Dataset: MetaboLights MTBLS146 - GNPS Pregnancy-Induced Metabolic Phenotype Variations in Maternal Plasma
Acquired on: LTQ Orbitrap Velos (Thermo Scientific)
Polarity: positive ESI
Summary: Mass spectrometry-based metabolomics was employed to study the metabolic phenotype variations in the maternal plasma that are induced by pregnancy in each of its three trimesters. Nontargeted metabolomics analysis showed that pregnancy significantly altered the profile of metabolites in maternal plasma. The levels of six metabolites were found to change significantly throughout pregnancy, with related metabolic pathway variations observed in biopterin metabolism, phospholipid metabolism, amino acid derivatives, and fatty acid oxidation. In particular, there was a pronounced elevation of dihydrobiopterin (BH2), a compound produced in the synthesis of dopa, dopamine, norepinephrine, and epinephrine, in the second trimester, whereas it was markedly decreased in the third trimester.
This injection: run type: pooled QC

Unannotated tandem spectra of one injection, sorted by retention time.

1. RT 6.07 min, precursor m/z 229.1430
#m/z RelativeIntensity
83.111 4
88.120 4
129.061 29
141.100 4
147.071 38
183.006 2
185.071 2
193.086 12
197.028 3
201.077 2
211.106 100

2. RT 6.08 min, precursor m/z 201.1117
#m/z RelativeIntensity
88.104 8
111.094 30
129.064 95
147.115 8
153.087 3
154.990 4
156.971 8
165.071 3
168.984 9
173.052 4
183.068 100

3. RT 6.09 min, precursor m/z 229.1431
#m/z RelativeIntensity
111.082 6
129.091 32
141.106 5
142.095 4
147.049 40
182.997 3
185.107 3
193.129 12
197.072 2
201.044 2
211.117 100
211.766 4

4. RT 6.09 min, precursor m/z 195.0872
#m/z RelativeIntensity
89.096 14
107.112 3
133.112 16
135.105 10
137.140 3
138.086 100
139.047 6
149.103 14
150.123 4
151.015 32
152.053 2
153.125 5
159.145 3
163.152 5
167.113 4
176.192 2
177.107 30

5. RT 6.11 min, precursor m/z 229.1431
#m/z RelativeIntensity
83.114 3
88.106 5
101.088 3
111.105 6
129.086 33
141.112 5
142.116 3
147.069 39
183.051 4
185.048 2
193.126 13
197.030 4
201.044 3
211.101 100
211.791 4

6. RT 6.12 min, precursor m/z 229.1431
#m/z RelativeIntensity
88.108 4
101.118 3
111.083 6
129.063 31
141.112 4
142.134 3
147.042 38
183.000 2
185.030 2
193.123 13
196.983 2
201.085 2
211.114 100
211.776 4

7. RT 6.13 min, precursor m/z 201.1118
#m/z RelativeIntensity
88.120 6
101.116 4
111.088 30
129.062 89
147.115 7
153.164 2
154.997 4
156.991 8
159.151 2
165.095 3
169.101 8
173.065 3
183.082 100

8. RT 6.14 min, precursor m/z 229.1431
#m/z RelativeIntensity
88.115 4
129.079 33
141.078 4
142.168 3
147.096 39
183.025 3
193.091 13
197.009 3
201.069 2
211.110 100

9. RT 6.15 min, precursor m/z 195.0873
#m/z RelativeIntensity
89.094 14
107.124 3
121.128 2
133.096 17
135.118 10
137.090 4
138.110 100
139.099 5
149.098 12
150.080 3
151.034 31
152.121 2
153.100 5
163.119 4
166.096 2
167.086 6
176.146 2
177.129 32

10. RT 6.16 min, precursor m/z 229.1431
#m/z RelativeIntensity
83.120 4
111.091 6
129.089 32
141.124 4
142.124 3
147.075 40
183.022 3
185.036 3
193.109 12
197.025 3
211.104 100

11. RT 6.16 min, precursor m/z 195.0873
#m/z RelativeIntensity
89.115 14
107.148 3
133.112 16
135.118 10
137.152 4
138.102 100
139.167 6
149.082 13
150.110 4
151.037 32
152.055 3
153.059 4
159.155 2
163.078 5
167.168 7
176.116 2
177.103 32

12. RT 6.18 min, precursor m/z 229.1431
#m/z RelativeIntensity
83.102 4
111.141 6
129.111 32
141.137 4
142.126 3
147.101 38
183.068 2
185.103 3
193.141 11
197.083 3
201.141 2
211.142 100

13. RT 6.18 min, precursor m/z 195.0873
#m/z RelativeIntensity
89.114 13
107.140 3
133.092 16
135.102 10
137.089 2
138.083 100
139.056 6
149.097 13
150.189 3
151.008 27
152.017 3
153.104 4
163.061 5
166.114 2
167.160 5
177.116 34

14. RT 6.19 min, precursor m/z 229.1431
#m/z RelativeIntensity
83.097 4
88.111 4
111.090 6
129.056 32
141.101 4
142.090 3
147.072 37
183.008 3
185.131 2
193.177 10
197.058 3
200.955 3
211.116 100

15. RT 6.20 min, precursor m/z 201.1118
#m/z RelativeIntensity
101.121 4
111.086 30
129.095 97
145.124 2
147.082 6
153.125 2
154.942 4
157.023 8
159.203 2
165.147 2
169.043 9
173.082 5
183.119 100

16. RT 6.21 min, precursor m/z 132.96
#m/z RelativeIntensity
87.076 15
88.070 4
88.943 100
89.998 3
91.079 4
97.084 3
101.040 4
105.118 13
114.964 18

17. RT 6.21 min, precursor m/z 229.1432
#m/z RelativeIntensity
111.104 5
129.097 31
141.127 4
142.110 3
147.084 39
183.052 3
184.944 4
193.103 12
197.086 2
201.071 2
211.128 100

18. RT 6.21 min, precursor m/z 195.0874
#m/z RelativeIntensity
89.094 14
107.117 3
133.104 17
135.120 10
137.082 3
138.107 100
139.093 5
149.088 12
150.132 3
151.045 29
152.146 2
153.069 4
159.205 2
163.062 5
166.100 2
167.123 5
176.131 3
177.106 34

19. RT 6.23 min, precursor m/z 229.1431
#m/z RelativeIntensity
83.100 4
101.081 2
111.095 8
129.087 33
141.091 5
142.144 3
147.047 38
183.063 2
184.969 3
187.098 3
193.120 13
197.022 4
200.997 2
211.090 100

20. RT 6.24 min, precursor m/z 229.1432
#m/z RelativeIntensity
88.103 5
111.101 6
117.062 2
129.043 31
141.096 4
142.084 2
147.046 35
183.067 3
185.039 2
193.090 12
197.081 3
200.991 2
211.091 100

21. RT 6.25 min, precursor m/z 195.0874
#m/z RelativeIntensity
89.114 14
107.114 3
110.150 2
133.135 16
135.116 10
137.123 3
138.084 100
139.055 5
149.089 12
150.118 4
151.039 31
152.063 2
153.091 5
159.116 2
163.070 4
166.151 2
167.087 5
177.096 30

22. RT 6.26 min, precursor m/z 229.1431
#m/z RelativeIntensity
88.110 4
111.105 5
129.079 31
141.154 4
142.149 2
147.113 36
183.013 3
184.983 2
193.146 11
197.136 3
201.081 2
211.153 100

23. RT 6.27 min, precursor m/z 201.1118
#m/z RelativeIntensity
101.120 4
111.129 32
129.078 98
145.141 3
147.112 7
155.025 5
157.008 8
159.093 2
165.089 2
169.029 7
173.083 4
183.101 100

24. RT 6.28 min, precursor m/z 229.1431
#m/z RelativeIntensity
111.112 6
129.094 30
141.133 5
142.115 2
147.095 36
183.040 2
193.154 10
197.070 3
211.155 100

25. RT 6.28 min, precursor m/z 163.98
#m/z RelativeIntensity
104.094 2
118.000 22
118.974 11
120.014 5
121.130 3
131.941 100
133.035 2
133.974 50
135.076 6
136.067 5
145.961 41
149.959 3

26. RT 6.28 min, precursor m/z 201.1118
#m/z RelativeIntensity
88.124 6
101.102 3
111.128 29
129.088 87
147.111 6
153.110 2
155.069 4
157.030 8
159.163 2
165.159 3
169.043 9
173.081 3
183.092 100

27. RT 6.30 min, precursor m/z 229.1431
#m/z RelativeIntensity
83.110 4
88.112 4
111.061 6
129.071 33
141.091 5
147.069 42
182.990 3
185.028 3
193.126 12
196.997 3
201.041 2
211.109 100

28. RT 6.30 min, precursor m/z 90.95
#m/z RelativeIntensity
55.043 4
59.039 54
60.054 4
61.077 17
62.059 38
63.079 13
63.986 2
72.996 100
74.021 45
75.065 2

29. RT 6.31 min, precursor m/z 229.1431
#m/z RelativeIntensity
83.113 4
88.102 5
101.131 2
111.092 7
129.089 34
142.158 2
147.087 38
183.023 3
193.099 13
197.003 3
201.099 2
211.106 100

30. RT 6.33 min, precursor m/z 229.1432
#m/z RelativeIntensity
83.104 4
88.118 5
111.092 7
129.047 32
141.081 4
142.082 3
147.060 39
182.973 2
185.073 3
193.096 11
197.000 3
211.134 100

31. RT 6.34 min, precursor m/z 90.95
#m/z RelativeIntensity
55.026 6
58.090 3
58.991 42
60.062 3
62.054 23
73.052 100
73.995 16
75.083 7

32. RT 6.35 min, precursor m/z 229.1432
#m/z RelativeIntensity
101.075 2
111.066 6
129.058 30
141.081 4
147.048 36
183.009 2
184.979 2
193.087 12
196.983 2
211.087 100

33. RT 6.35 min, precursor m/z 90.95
#m/z RelativeIntensity
59.061 58
60.964 31
62.081 41
63.034 7
72.090 34
72.978 100
73.998 20
79.068 9

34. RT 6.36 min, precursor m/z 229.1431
#m/z RelativeIntensity
101.110 2
111.088 6
129.105 33
141.084 4
142.109 2
147.076 38
183.041 3
193.170 12
197.007 2
211.132 100

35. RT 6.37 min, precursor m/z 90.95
#m/z RelativeIntensity
55.009 2
59.063 30
60.073 3
73.065 100
73.990 20
75.078 6
78.948 5

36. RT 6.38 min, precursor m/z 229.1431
#m/z RelativeIntensity
88.081 5
101.131 3
111.066 7
129.066 31
141.092 4
142.097 2
147.059 40
182.981 3
184.970 2
193.110 13
197.010 3
201.041 3
211.135 100

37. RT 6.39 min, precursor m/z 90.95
#m/z RelativeIntensity
55.962 2
59.087 41
61.059 26
73.077 100
74.054 25

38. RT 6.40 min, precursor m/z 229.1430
#m/z RelativeIntensity
88.101 3
111.115 5
129.072 28
141.104 4
142.155 2
147.056 37
183.016 2
185.003 2
193.098 11
197.038 3
201.056 2
211.133 100

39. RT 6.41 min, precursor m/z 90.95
#m/z RelativeIntensity
59.059 33
61.078 13
62.049 21
73.096 100
73.975 16
74.964 9
79.023 6

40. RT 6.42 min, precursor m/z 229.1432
#m/z RelativeIntensity
88.107 4
101.139 2
111.150 5
129.070 29
141.120 4
142.154 2
147.075 34
183.019 2
185.069 3
193.137 12
197.027 2
211.149 100

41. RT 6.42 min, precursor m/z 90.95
#m/z RelativeIntensity
57.078 3
59.067 21
73.056 100
73.965 18
76.076 2
79.032 11
81.025 2

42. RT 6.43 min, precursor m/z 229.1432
#m/z RelativeIntensity
83.071 4
88.125 4
101.126 3
111.079 6
129.056 30
141.073 4
147.028 36
185.069 2
193.102 12
197.021 3
211.142 100

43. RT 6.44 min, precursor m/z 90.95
#m/z RelativeIntensity
59.078 32
73.096 100
74.063 21
79.998 2

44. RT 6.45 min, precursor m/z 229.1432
#m/z RelativeIntensity
101.128 3
111.076 6
129.076 32
141.097 5
147.077 37
183.095 2
185.099 3
193.128 13
197.006 2
211.101 100

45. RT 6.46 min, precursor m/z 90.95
#m/z RelativeIntensity
59.002 26
59.900 3
61.092 14
63.042 10
72.098 35
73.005 100
73.994 22
75.085 7
79.063 2

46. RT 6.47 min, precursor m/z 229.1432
#m/z RelativeIntensity
83.089 4
101.138 2
111.075 7
129.045 33
141.121 4
142.106 2
147.039 39
182.970 2
193.082 11
197.022 3
201.142 2
211.111 100

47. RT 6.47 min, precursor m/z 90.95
#m/z RelativeIntensity
57.051 3
58.071 4
59.003 20
61.039 15
62.007 15
63.010 7
72.009 21
73.078 100
74.012 10
74.979 3
84.024 2

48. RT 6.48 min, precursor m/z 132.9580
#m/z RelativeIntensity
86.113 11
87.033 14
88.033 4
88.955 100
89.956 3
91.067 3
97.019 3
101.098 3
105.079 16
114.968 21

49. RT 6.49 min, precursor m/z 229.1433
#m/z RelativeIntensity
101.126 3
111.122 6
129.076 32
141.133 4
147.085 38
183.047 2
185.037 2
193.108 11
197.055 2
211.121 100

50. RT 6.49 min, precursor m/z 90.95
#m/z RelativeIntensity
55.053 2
59.051 24
63.084 13
72.107 25
73.088 100
74.001 23

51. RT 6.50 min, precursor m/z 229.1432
#m/z RelativeIntensity
71.051 2
83.094 4
88.102 4
101.082 3
111.091 7
129.053 32
141.093 5
142.100 2
147.052 42
182.962 2
193.095 11
197.012 2
200.982 2
211.140 100

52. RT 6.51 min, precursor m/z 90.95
#m/z RelativeIntensity
58.980 22
62.024 13
63.064 11
72.070 14
73.043 100
73.984 22
75.074 2

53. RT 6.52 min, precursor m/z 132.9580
#m/z RelativeIntensity
87.041 13
88.066 5
88.964 100
89.987 3
91.023 3
97.049 4
101.033 3
105.116 11
114.958 21

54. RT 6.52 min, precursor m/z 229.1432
#m/z RelativeIntensity
83.109 4
88.082 4
101.053 3
111.074 6
129.052 32
141.085 5
147.059 36
183.079 2
185.025 2
193.121 12
197.017 2
201.056 2
211.119 100

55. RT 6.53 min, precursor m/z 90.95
#m/z RelativeIntensity
59.074 19
62.075 12
73.071 100
74.035 29

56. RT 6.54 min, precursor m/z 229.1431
#m/z RelativeIntensity
83.098 4
88.096 5
101.119 3
111.069 6
129.066 33
141.070 5
147.075 39
183.093 2
185.065 3
193.117 13
197.041 3
201.095 2
211.130 100

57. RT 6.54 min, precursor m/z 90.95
#m/z RelativeIntensity
58.053 11
59.073 23
60.064 10
73.035 100
74.002 25
76.086 2

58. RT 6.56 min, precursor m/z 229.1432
#m/z RelativeIntensity
83.088 4
88.108 4
101.091 2
111.129 5
129.081 33
141.082 5
147.070 39
183.087 3
185.088 3
193.105 13
201.020 2
211.146 100

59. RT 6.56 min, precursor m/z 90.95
#m/z RelativeIntensity
57.081 4
59.041 100
63.045 54
74.077 72
76.060 6
79.037 11

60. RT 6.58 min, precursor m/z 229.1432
#m/z RelativeIntensity
88.110 4
111.110 6
129.086 32
141.094 4
147.079 38
183.008 3
193.127 13
211.117 100
